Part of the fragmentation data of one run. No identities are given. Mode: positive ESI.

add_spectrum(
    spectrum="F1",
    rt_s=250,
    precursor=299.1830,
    msms=[(99.0407, 5.50), (115.0471, 6.87), (137.0567, 8.59), (199.0286, 7.56), (233.9388, 7.90), (253.1691, 6.87), (258.0386, 9.62), (284.2975, 11.34), (299.1842, 100.00)]
)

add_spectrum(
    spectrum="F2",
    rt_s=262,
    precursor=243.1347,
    msms=[(80.9435, 5.90), (131.9545, 7.14), (144.9915, 8.70), (180.9741, 5.59), (210.8597, 5.28), (243.1328, 100.00)]
)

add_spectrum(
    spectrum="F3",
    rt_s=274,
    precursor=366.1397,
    msms=[(157.1323, 24.76), (164.9137, 15.24), (248.8279, 24.76), (326.9424, 18.09), (327.2567, 39.99), (340.8495, 22.85), (361.8564, 18.09), (366.1401, 100.00)]
)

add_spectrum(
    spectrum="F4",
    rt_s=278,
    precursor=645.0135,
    msms=[(168.9379, 71.10), (198.1802, 55.56), (335.8969, 57.77), (337.1166, 100.00), (366.8669, 62.21), (379.0409, 39.99), (392.7448, 62.21), (399.3075, 35.55), (418.9505, 37.79), (503.7341, 48.88), (512.8315, 39.99), (536.7565, 35.55), (565.9827, 60.01), (582.8360, 42.23), (583.8322, 48.88), (585.8359, 37.79), (602.0232, 44.44), (603.6878, 53.33)]
)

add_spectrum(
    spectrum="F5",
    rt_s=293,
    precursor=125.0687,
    msms=[(84.0516, 100.00), (115.9610, 83.35)]
)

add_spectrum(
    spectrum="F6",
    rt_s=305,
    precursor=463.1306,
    msms=[(223.0636, 100.00), (225.0312, 13.10), (240.9847, 7.93), (251.9534, 11.72), (281.0526, 20.00), (285.0110, 15.17), (297.0842, 33.11), (298.0835, 18.62), (299.0400, 15.17), (299.0699, 12.76), (300.0617, 20.00), (349.1687, 7.24), (355.0687, 24.13), (371.1089, 18.27), (380.0723, 10.35), (425.1744, 7.59), (446.0948, 7.59), (448.1153, 7.59)]
)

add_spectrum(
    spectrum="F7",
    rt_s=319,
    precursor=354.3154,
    msms=[(95.0783, 9.29), (101.0409, 13.32), (117.0674, 25.39), (127.0923, 13.62), (131.0854, 13.93), (135.0967, 9.59), (149.0953, 15.78), (163.1170, 10.22), (175.1241, 8.67), (180.9177, 9.29), (295.2794, 15.17), (301.2506, 10.53), (313.2954, 48.29), (314.3100, 18.88), (331.3027, 100.00), (332.3059, 46.75), (333.2959, 10.83), (354.3204, 83.30)]
)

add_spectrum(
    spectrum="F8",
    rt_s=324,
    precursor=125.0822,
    msms=[(115.9588, 27.78), (125.0792, 100.00)]
)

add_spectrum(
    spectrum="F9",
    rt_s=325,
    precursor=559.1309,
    msms=[(223.0633, 2.65), (281.0493, 1.94), (285.0434, 2.07), (287.0110, 2.52), (299.0717, 5.10), (301.0628, 3.94), (355.0709, 4.32), (356.0748, 2.07), (357.0619, 5.10), (358.0634, 3.68), (371.1050, 3.81), (372.0936, 3.49), (373.1031, 7.81), (374.1047, 4.91), (431.0891, 2.19), (447.1171, 3.23), (557.3349, 1.68), (559.1307, 100.00)]
)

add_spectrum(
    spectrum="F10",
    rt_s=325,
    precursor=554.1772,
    msms=[(207.0282, 8.56), (223.0633, 100.00), (224.0713, 13.82), (225.0420, 33.67), (226.0424, 9.53), (281.0540, 20.24), (285.0044, 8.17), (297.0826, 8.37), (299.0597, 28.20), (301.0604, 14.39), (355.0705, 64.40), (356.0758, 26.07), (357.0659, 30.15), (371.0988, 87.55), (372.1017, 43.38), (373.1013, 18.87), (429.0821, 8.95), (551.6306, 16.93)]
)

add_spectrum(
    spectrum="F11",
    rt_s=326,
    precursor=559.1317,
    msms=[(164.9300, 2.43), (223.0656, 6.48), (224.0628, 6.63), (225.0575, 7.29), (226.0450, 3.02), (237.1234, 2.28), (299.0621, 1.91), (301.0609, 2.50), (301.2165, 1.91), (357.0706, 7.88), (371.0939, 4.12), (372.0965, 4.71), (373.0972, 14.43), (374.0772, 2.21), (374.1046, 6.11), (464.1625, 1.91), (486.0242, 2.94), (559.1293, 100.00)]
)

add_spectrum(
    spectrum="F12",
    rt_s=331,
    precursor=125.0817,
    msms=[(83.0544, 12.07), (96.0734, 18.96), (116.9705, 26.44), (125.0812, 100.00)]
)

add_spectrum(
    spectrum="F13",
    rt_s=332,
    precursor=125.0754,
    msms=[(107.0555, 100.00), (116.9624, 95.04)]
)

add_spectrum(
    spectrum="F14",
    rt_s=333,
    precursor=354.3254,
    msms=[(80.9433, 8.54), (94.9917, 7.12), (95.0135, 13.67), (113.0741, 8.54), (118.0739, 7.12), (121.0594, 6.84), (129.0712, 9.69), (131.0985, 7.69), (147.0800, 17.66), (295.2732, 8.83), (313.2344, 7.12), (313.2931, 26.78), (313.3615, 9.12), (314.2988, 15.67), (327.9741, 7.12), (331.3012, 100.00), (332.3106, 18.24), (349.3083, 17.94)]
)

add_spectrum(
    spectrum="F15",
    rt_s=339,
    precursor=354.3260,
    msms=[(95.0135, 17.80), (113.0743, 8.90), (117.0697, 7.57), (119.0620, 8.90), (131.0833, 7.57), (147.0798, 7.20), (149.0972, 10.42), (163.1150, 7.39), (204.9354, 6.25), (221.2380, 6.82), (295.2781, 9.47), (313.2926, 41.67), (314.2898, 6.06), (331.3043, 100.00), (332.3062, 29.74), (349.3109, 9.28), (350.3150, 7.57), (352.2530, 11.93)]
)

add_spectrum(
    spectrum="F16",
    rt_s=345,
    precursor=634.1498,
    msms=[(223.0654, 11.20), (267.9995, 6.81), (281.0484, 7.05), (287.0084, 7.54), (297.0767, 6.33), (322.1154, 7.30), (357.0712, 20.92), (358.0619, 15.82), (359.0342, 7.30), (372.1068, 6.33), (373.0996, 10.22), (375.1015, 10.46), (415.8060, 5.84), (432.0869, 9.24), (446.1133, 6.81), (448.1244, 14.36), (595.1644, 5.60), (634.1520, 100.00)]
)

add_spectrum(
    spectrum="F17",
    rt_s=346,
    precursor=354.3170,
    msms=[(77.0068, 7.78), (93.0320, 6.87), (97.0946, 5.72), (99.1223, 7.09), (111.0454, 5.72), (125.1267, 8.01), (141.1151, 7.09), (149.0930, 5.72), (253.2830, 9.61), (257.2287, 9.84), (297.1683, 6.87), (303.2668, 5.95), (313.2916, 42.55), (314.2993, 15.56), (331.3065, 76.42), (332.3008, 16.02), (350.3040, 5.72), (354.3199, 100.00)]
)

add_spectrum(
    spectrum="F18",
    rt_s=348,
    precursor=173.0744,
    msms=[(136.9153, 6.39), (169.9399, 6.71), (173.0782, 100.00)]
)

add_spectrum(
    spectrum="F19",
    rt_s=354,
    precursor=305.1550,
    msms=[(145.0469, 5.96), (162.1317, 5.96), (167.0596, 7.45), (195.9832, 6.17), (201.8912, 7.23), (209.8791, 5.74), (236.9168, 4.90), (247.1472, 4.90), (252.9083, 4.90), (270.8884, 5.11), (270.9168, 5.11), (280.8968, 14.47), (282.9033, 8.51), (285.0362, 6.60), (293.9301, 5.74), (299.9194, 5.11), (303.1428, 7.23), (305.1587, 100.00)]
)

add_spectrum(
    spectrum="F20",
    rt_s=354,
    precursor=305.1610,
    msms=[(149.0948, 46.50), (157.1216, 29.59), (203.8709, 32.40), (210.8689, 23.94), (218.1654, 23.94), (234.8895, 46.50), (235.0199, 23.94), (243.9064, 32.40), (246.8831, 29.59), (249.1225, 26.77), (249.2542, 25.36), (252.9071, 47.89), (263.8419, 36.63), (264.8884, 73.25), (272.9088, 49.31), (280.9022, 54.95), (282.9005, 32.40), (298.9134, 100.00)]
)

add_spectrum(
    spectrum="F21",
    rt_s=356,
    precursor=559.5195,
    msms=[(107.9659, 7.06), (176.9913, 5.83), (179.9775, 9.20), (190.9028, 5.83), (205.1094, 6.44), (215.1056, 4.91), (221.9566, 10.43), (251.0085, 6.13), (282.2791, 7.67), (330.1203, 6.75), (391.1353, 5.22), (413.2681, 10.13), (483.9137, 5.22), (493.0165, 7.06), (496.5083, 11.04), (520.7267, 6.75), (557.4139, 7.98), (559.5248, 100.00)]
)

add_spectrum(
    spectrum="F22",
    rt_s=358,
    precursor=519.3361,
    msms=[(115.0710, 4.50), (117.0305, 4.01), (190.9021, 5.78), (235.0546, 11.40), (291.1184, 11.24), (347.1768, 39.16), (348.1762, 6.90), (403.2362, 39.16), (404.2387, 9.79), (445.2285, 4.33), (455.7968, 4.50), (459.3005, 100.00), (460.3084, 16.70), (461.3123, 8.51), (481.2775, 8.67)]
)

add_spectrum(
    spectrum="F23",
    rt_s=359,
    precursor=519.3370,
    msms=[(85.0908, 11.66), (173.0788, 9.67), (188.9073, 13.67), (190.8903, 13.67), (198.8941, 10.33), (235.0311, 11.00), (267.1245, 7.33), (347.1824, 79.35), (348.1777, 18.01), (355.0284, 7.67), (365.1302, 8.00), (403.2403, 91.02), (404.2431, 37.33), (445.5362, 7.67), (459.3054, 100.00), (460.3069, 50.34), (479.7980, 8.67), (481.3371, 8.00)]
)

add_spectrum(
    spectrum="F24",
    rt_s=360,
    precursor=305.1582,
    msms=[(171.0129, 4.12), (188.0884, 4.71), (203.1267, 5.69), (207.8781, 5.10), (217.0537, 4.32), (236.9047, 10.20), (244.8918, 4.12), (245.1418, 4.32), (252.9093, 5.88), (254.8944, 9.41), (262.8827, 4.51), (263.9027, 4.51), (280.9024, 16.47), (281.8973, 8.43), (298.9169, 5.88), (303.1300, 4.90), (303.2250, 4.51), (305.1567, 100.00)]
)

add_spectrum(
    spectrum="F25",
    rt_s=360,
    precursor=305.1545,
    msms=[(191.8406, 4.51), (191.8948, 3.89), (220.8944, 3.42), (234.8667, 2.96), (236.8900, 4.35), (250.8838, 6.84), (256.8872, 2.80), (262.8950, 8.71), (263.8933, 3.27), (264.8752, 3.11), (270.8928, 3.89), (270.9339, 3.58), (280.9005, 21.46), (281.9027, 3.89), (293.0898, 4.20), (298.9095, 2.64), (303.1379, 4.67), (305.1568, 100.00)]
)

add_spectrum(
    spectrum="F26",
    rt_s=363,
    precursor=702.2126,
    msms=[(223.0584, 20.50), (225.0403, 18.20), (281.0529, 12.19), (285.0012, 14.31), (297.0816, 32.15), (299.0606, 28.27), (341.0169, 14.49), (355.0690, 57.42), (356.0725, 34.99), (359.0265, 31.27), (371.1036, 100.00), (372.1014, 33.40), (429.0898, 39.94), (430.0878, 14.84), (431.0829, 14.31), (445.1193, 43.46), (446.1241, 37.99), (447.1094, 13.07)]
)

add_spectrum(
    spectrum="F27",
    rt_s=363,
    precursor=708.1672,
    msms=[(139.1136, 4.79), (223.0625, 5.60), (225.0513, 8.66), (300.0673, 6.31), (302.0653, 5.30), (337.1006, 6.11), (355.0764, 6.72), (356.0655, 4.99), (357.0659, 11.81), (358.0720, 4.68), (361.0269, 7.54), (371.0999, 4.99), (373.0980, 13.85), (374.0995, 24.45), (375.1035, 6.92), (445.1199, 5.91), (447.1212, 5.19), (708.1667, 100.00)]
)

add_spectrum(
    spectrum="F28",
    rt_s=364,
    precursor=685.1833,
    msms=[(167.0447, 10.19), (223.0540, 21.72), (225.0536, 16.09), (266.9993, 9.38), (285.0101, 13.40), (297.0874, 10.72), (299.0621, 32.45), (355.0677, 66.75), (356.0941, 11.26), (357.0640, 12.87), (359.0291, 51.22), (371.1042, 100.00), (373.0960, 18.76), (429.0880, 64.89), (430.0900, 31.37), (431.0896, 25.46), (445.1198, 31.91), (446.1311, 20.91)]
)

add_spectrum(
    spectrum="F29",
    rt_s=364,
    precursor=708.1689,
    msms=[(298.0712, 8.97), (300.0578, 7.56), (302.0579, 7.56), (337.0995, 7.20), (355.0697, 11.78), (356.0706, 7.38), (357.0651, 16.87), (358.0750, 11.42), (362.0225, 8.09), (371.1003, 11.08), (372.1031, 7.38), (372.1338, 6.68), (373.0923, 8.79), (431.0820, 10.20), (432.0853, 8.26), (447.1359, 7.20), (448.1127, 10.37), (708.1688, 100.00)]
)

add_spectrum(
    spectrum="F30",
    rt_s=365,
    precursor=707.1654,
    msms=[(223.0607, 9.83), (224.0612, 7.71), (225.0638, 11.94), (299.0624, 20.23), (300.0650, 11.76), (355.0748, 7.51), (356.0694, 13.68), (357.0648, 19.85), (371.1031, 20.23), (372.1027, 13.87), (373.0992, 27.17), (374.1074, 13.10), (429.0895, 9.44), (431.0848, 10.02), (445.1203, 10.41), (446.1213, 17.72), (563.5348, 9.63), (707.1682, 100.00)]
)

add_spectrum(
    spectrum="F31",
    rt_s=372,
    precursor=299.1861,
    msms=[(133.9691, 6.27), (172.9625, 6.27), (214.9809, 7.41), (239.1522, 5.13), (253.1848, 15.10), (256.9228, 5.13), (266.9909, 7.12), (269.1176, 7.98), (278.0716, 4.56), (283.1694, 16.81), (297.1932, 6.56), (299.1818, 100.00)]
)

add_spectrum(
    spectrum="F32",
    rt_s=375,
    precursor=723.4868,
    msms=[(364.2642, 5.27), (495.2722, 13.39), (496.2713, 4.67), (502.9841, 4.67), (551.3264, 22.51), (552.3316, 13.59), (553.2798, 4.67), (607.3847, 42.80), (608.3984, 13.59), (609.3373, 4.67), (663.3713, 7.10), (663.4609, 100.00), (664.4560, 54.98), (665.4592, 17.65), (685.4448, 40.16), (686.4453, 16.22), (705.5116, 5.68), (723.4880, 4.67)]
)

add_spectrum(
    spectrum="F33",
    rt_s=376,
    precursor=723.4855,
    msms=[(250.1276, 4.37), (327.0789, 5.05), (361.2692, 7.51), (383.1318, 7.10), (439.2063, 13.66), (495.2642, 18.71), (496.2721, 5.47), (551.3309, 43.31), (552.3266, 17.48), (607.3926, 56.40), (608.3992, 32.37), (609.2898, 5.05), (663.4546, 100.00), (663.5264, 7.24), (664.4560, 50.68), (665.4659, 24.73), (685.4363, 22.95), (686.4551, 6.56)]
)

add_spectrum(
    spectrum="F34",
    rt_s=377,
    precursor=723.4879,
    msms=[(439.2044, 8.58), (495.2666, 20.53), (551.3333, 15.28), (552.3347, 8.33), (607.3906, 35.57), (608.3907, 9.90), (663.4539, 100.00), (664.4579, 66.60), (665.4552, 11.71), (685.4367, 25.83), (686.4438, 9.90)]
)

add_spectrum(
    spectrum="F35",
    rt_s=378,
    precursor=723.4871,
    msms=[(383.1386, 8.31), (439.2030, 9.70), (495.2688, 19.58), (496.2710, 10.56), (551.3267, 25.22), (552.3357, 16.72), (607.3907, 39.36), (608.3955, 23.60), (663.4550, 100.00), (664.4594, 51.90), (665.4573, 12.14), (685.4335, 22.58), (686.4324, 7.78)]
)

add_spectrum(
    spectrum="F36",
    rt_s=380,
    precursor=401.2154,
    msms=[(115.9613, 13.44), (215.0151, 9.38), (316.8349, 8.75), (316.9813, 8.44), (325.1942, 7.81), (337.9923, 14.06), (341.3605, 8.12), (346.9845, 8.44), (352.6797, 100.00), (353.1877, 10.31), (353.6873, 12.19), (354.6903, 10.94), (358.0045, 7.81), (360.1874, 7.81), (367.0146, 8.44), (378.0025, 13.12), (399.3056, 14.06), (401.2144, 11.25)]
)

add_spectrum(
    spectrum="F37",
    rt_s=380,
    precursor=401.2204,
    msms=[(94.0581, 10.51), (153.0540, 10.19), (171.1440, 12.42), (257.1452, 9.55), (299.1565, 15.28), (309.0305, 11.15), (338.9995, 17.52), (352.6792, 100.00), (353.1811, 43.31), (353.6781, 34.40), (360.2164, 10.51), (368.0084, 11.46), (377.9980, 24.84), (387.0064, 11.15), (389.7109, 18.47), (390.7091, 15.92), (399.3083, 26.44), (401.2199, 10.83)]
)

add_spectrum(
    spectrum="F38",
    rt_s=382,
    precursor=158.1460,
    msms=[(95.0818, 22.10), (115.9564, 41.87), (117.9563, 100.00), (133.9725, 72.10), (140.0750, 43.03), (141.0078, 18.60)]
)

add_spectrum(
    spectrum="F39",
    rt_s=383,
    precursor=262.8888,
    msms=[(234.8916, 4.71), (261.1303, 100.00)]
)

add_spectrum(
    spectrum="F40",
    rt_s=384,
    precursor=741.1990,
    msms=[(149.0417, 16.75), (225.0428, 17.80), (239.0932, 20.68), (281.0515, 28.00), (299.0612, 100.00), (300.0674, 23.82), (301.0613, 19.10), (344.9730, 16.75), (345.9832, 14.66), (356.0699, 12.83), (359.0237, 18.59), (360.0296, 14.66), (415.0341, 13.88), (429.0913, 17.27), (434.2964, 13.35), (503.0824, 20.15), (503.1066, 22.51), (504.0999, 12.83)]
)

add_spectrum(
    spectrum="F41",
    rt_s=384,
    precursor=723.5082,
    msms=[(383.1428, 5.48), (439.1979, 7.03), (495.2676, 25.71), (496.2678, 5.45), (551.3316, 25.46), (552.3307, 13.43), (607.3917, 30.22), (608.3921, 16.60), (663.4536, 100.00), (664.4575, 48.17), (665.4598, 8.09), (685.4385, 19.71), (686.4465, 8.06)]
)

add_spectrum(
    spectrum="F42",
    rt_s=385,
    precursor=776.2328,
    msms=[(223.0616, 36.79), (225.0435, 14.38), (285.0125, 18.64), (297.0819, 22.49), (299.0663, 21.30), (341.0184, 9.15), (355.0674, 59.86), (356.0706, 19.13), (357.0687, 13.12), (359.0287, 26.54), (371.1028, 100.00), (372.1014, 35.82), (373.0917, 19.35), (429.0873, 19.27), (430.0875, 10.13), (445.1199, 31.98), (446.1236, 18.99), (503.1089, 10.33)]
)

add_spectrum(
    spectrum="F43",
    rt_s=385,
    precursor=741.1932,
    msms=[(221.0836, 18.31), (225.0403, 20.09), (226.0402, 17.18), (239.0955, 39.70), (281.0475, 26.73), (295.1108, 11.83), (299.0617, 100.00), (300.0630, 44.73), (355.0663, 27.71), (356.0796, 25.12), (359.0291, 57.86), (360.0257, 17.50), (415.0365, 31.62), (429.0882, 41.02), (430.0932, 27.88), (503.1084, 56.25), (504.1107, 34.69), (505.1030, 18.64)]
)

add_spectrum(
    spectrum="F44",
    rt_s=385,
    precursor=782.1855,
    msms=[(223.0625, 23.15), (285.0093, 19.71), (297.0822, 24.64), (299.0613, 45.09), (300.0587, 21.67), (301.0593, 29.80), (355.0673, 39.18), (356.0769, 29.80), (357.0710, 21.92), (360.0303, 20.94), (371.1012, 52.95), (372.1005, 56.41), (373.0959, 50.50), (374.1089, 21.92), (430.0871, 23.40), (447.1158, 40.14), (505.1081, 19.22), (782.1916, 100.00)]
)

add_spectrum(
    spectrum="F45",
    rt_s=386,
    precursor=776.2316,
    msms=[(223.0629, 39.26), (285.0072, 14.73), (297.0835, 41.28), (299.0610, 46.56), (355.0715, 59.18), (356.0735, 33.52), (357.0674, 14.62), (359.0294, 17.66), (371.1015, 100.00), (372.1024, 52.44), (373.0997, 45.43), (429.0875, 24.52), (430.0874, 20.47), (431.0863, 16.65), (445.1239, 52.73), (446.1212, 24.18), (447.1286, 18.55), (503.1042, 17.77)]
)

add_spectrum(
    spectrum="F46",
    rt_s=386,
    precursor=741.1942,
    msms=[(149.0434, 17.20), (221.0795, 16.14), (225.0429, 20.74), (239.0934, 30.49), (281.0489, 24.11), (297.1022, 11.88), (299.0595, 100.00), (300.0615, 32.08), (301.0583, 12.41), (355.0679, 34.23), (356.0719, 14.37), (359.0291, 27.29), (415.0334, 42.19), (429.0893, 42.02), (430.0954, 31.20), (503.1045, 31.37), (504.1213, 16.31), (505.1018, 18.26)]
)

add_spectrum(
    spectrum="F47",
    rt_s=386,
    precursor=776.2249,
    msms=[(223.0640, 14.55), (297.0793, 18.09), (299.0635, 19.96), (300.0598, 17.68), (301.0631, 14.97), (355.0712, 42.21), (356.0673, 13.31), (357.0693, 13.51), (359.0272, 14.34), (371.0656, 15.17), (371.1023, 100.00), (372.1005, 38.45), (373.1018, 29.10), (429.0883, 27.25), (430.0901, 17.26), (445.1167, 69.04), (446.1198, 32.01), (503.1082, 24.33)]
)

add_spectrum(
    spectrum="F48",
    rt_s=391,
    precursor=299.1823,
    msms=[(99.0735, 7.09), (127.9626, 8.78), (133.0867, 21.96), (179.1747, 9.80), (186.8844, 6.42), (195.0996, 7.43), (196.1257, 8.11), (197.0770, 5.40), (209.0110, 8.78), (221.1301, 6.42), (230.8289, 5.74), (239.1483, 7.77), (260.8992, 6.76), (275.9230, 7.09), (280.2251, 10.81), (295.0491, 10.14), (299.1833, 100.00)]
)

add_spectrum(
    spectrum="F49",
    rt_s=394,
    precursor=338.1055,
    msms=[(116.9706, 14.73), (119.0640, 11.04), (128.1017, 20.86), (165.0519, 12.27), (173.1361, 15.34), (173.1532, 14.73), (176.9868, 12.88), (202.0444, 9.81), (234.8913, 11.04), (295.1081, 11.04), (336.0417, 12.88), (338.1074, 100.00)]
)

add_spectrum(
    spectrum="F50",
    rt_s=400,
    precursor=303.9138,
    msms=[(203.8796, 17.44), (206.8636, 17.44), (234.8954, 45.63), (235.8949, 20.80), (237.8983, 16.77), (240.8961, 16.11), (241.8791, 17.44), (244.8949, 27.51), (250.8945, 21.47), (252.8984, 36.91), (254.9097, 20.13), (262.8935, 32.23), (264.8822, 28.20), (268.8996, 28.86), (280.8998, 100.00), (282.9012, 31.54), (298.9065, 39.60), (302.1834, 20.13)]
)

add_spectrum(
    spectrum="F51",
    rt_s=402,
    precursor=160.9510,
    msms=[(83.9256, 23.94), (116.9725, 41.89), (117.9593, 100.00), (118.9655, 24.78), (119.9643, 19.65), (133.0477, 19.65), (136.9648, 16.24), (137.9672, 15.39), (142.9450, 44.44), (146.9746, 15.39)]
)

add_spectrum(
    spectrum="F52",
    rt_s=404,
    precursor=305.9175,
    msms=[(118.9532, 26.35), (229.1721, 24.56), (234.8979, 22.73), (236.8940, 37.28), (244.8861, 24.56), (252.8989, 72.73), (253.8999, 31.82), (254.9159, 26.35), (262.8820, 49.11), (264.8838, 46.36), (265.8676, 28.18), (266.8670, 28.18), (270.9050, 36.37), (272.9049, 26.35), (280.9034, 80.02), (281.0152, 33.64), (281.9063, 59.10), (282.8995, 100.00)]
)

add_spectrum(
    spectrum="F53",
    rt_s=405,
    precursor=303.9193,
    msms=[(143.9682, 18.18), (206.9935, 18.88), (211.8754, 19.58), (219.8762, 35.67), (234.8961, 37.77), (236.9112, 32.86), (237.8977, 22.38), (243.8739, 18.18), (252.9067, 48.24), (254.9002, 46.14), (260.8871, 18.88), (262.8872, 57.32), (263.8681, 18.18), (268.8994, 32.86), (280.8999, 100.00), (281.9023, 26.56), (282.8936, 42.65), (302.1798, 18.88)]
)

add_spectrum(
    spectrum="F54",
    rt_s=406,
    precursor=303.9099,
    msms=[(74.9546, 38.26), (151.9232, 27.83), (169.0930, 23.47), (234.8961, 50.44), (240.8683, 27.83), (244.8903, 32.18), (246.8872, 35.64), (250.8929, 46.09), (252.9059, 39.99), (253.9062, 27.83), (254.9009, 48.71), (260.8839, 32.18), (262.8887, 54.79), (270.9180, 35.64), (280.9021, 100.00), (281.9042, 79.15), (282.8964, 88.67), (299.9099, 36.52)]
)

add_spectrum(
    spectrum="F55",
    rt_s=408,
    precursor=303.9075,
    msms=[(191.8895, 23.79), (209.8999, 13.10), (218.8852, 12.07), (232.8967, 10.69), (234.8952, 62.74), (236.9083, 30.00), (250.8877, 19.65), (251.9070, 10.00), (252.9053, 28.27), (254.8945, 10.69), (262.8855, 25.17), (263.8936, 26.56), (278.9142, 12.07), (279.8972, 13.45), (280.9009, 100.00), (281.9219, 13.10), (282.8948, 47.58), (282.9333, 11.38)]
)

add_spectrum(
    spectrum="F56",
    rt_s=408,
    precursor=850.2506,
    msms=[(223.0638, 19.24), (281.0482, 20.23), (297.0859, 17.60), (299.0613, 46.39), (355.0705, 94.38), (356.0741, 28.44), (357.0666, 15.47), (359.0266, 23.52), (371.1021, 100.00), (372.1044, 32.23), (373.0989, 45.07), (429.0838, 17.43), (430.0885, 14.31), (431.0898, 12.99), (445.1199, 43.92), (446.1185, 21.55), (447.1100, 17.10), (850.2431, 19.41)]
)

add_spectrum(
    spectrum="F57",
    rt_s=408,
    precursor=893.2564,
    msms=[(223.0668, 29.88), (266.9993, 23.73), (281.0474, 19.12), (285.0111, 30.32), (297.0836, 14.06), (299.0596, 37.35), (342.0189, 14.28), (355.0682, 100.00), (356.0682, 43.29), (357.0645, 17.58), (371.1026, 67.24), (372.1015, 44.38), (373.0991, 24.61), (415.0490, 14.50), (429.0905, 51.42), (445.1251, 37.57), (446.1145, 25.27), (519.1452, 17.80)]
)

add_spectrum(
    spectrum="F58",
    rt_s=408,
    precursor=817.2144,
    msms=[(225.0459, 10.10), (239.0952, 29.32), (240.0976, 15.52), (281.0526, 16.26), (285.0112, 18.47), (295.1016, 17.74), (299.0606, 52.44), (300.0596, 21.68), (306.0070, 10.84), (355.0703, 100.00), (356.0704, 69.48), (357.0652, 41.87), (358.0707, 10.84), (359.0266, 19.95), (373.0777, 16.50), (415.0377, 19.21), (429.1078, 13.79), (503.1077, 26.61)]
)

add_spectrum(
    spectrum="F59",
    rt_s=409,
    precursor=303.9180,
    msms=[(158.9925, 13.23), (218.8966, 14.28), (234.8928, 35.99), (236.9085, 24.87), (246.8873, 15.34), (250.8208, 16.93), (250.8983, 18.52), (252.9057, 79.35), (253.9045, 35.45), (261.9095, 19.04), (262.8942, 22.75), (267.1214, 15.34), (270.9155, 15.34), (280.9018, 100.00), (280.9784, 18.52), (281.9014, 38.09), (282.8967, 55.57), (298.9142, 30.69)]
)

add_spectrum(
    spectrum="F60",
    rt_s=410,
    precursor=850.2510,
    msms=[(223.0650, 19.86), (225.0396, 12.49), (281.0486, 10.72), (297.0807, 9.24), (299.0616, 19.08), (355.0706, 83.30), (356.0738, 19.18), (357.0666, 21.53), (359.0314, 15.73), (371.1010, 100.00), (372.1054, 43.75), (373.0992, 18.58), (429.0830, 20.06), (430.0902, 13.48), (445.1212, 52.49), (446.1227, 14.16), (503.1113, 11.90), (519.1378, 11.90)]
)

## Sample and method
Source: Homo sapiens
MS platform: maXis
Sample: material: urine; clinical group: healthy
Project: DrugMetabolism
Keywords: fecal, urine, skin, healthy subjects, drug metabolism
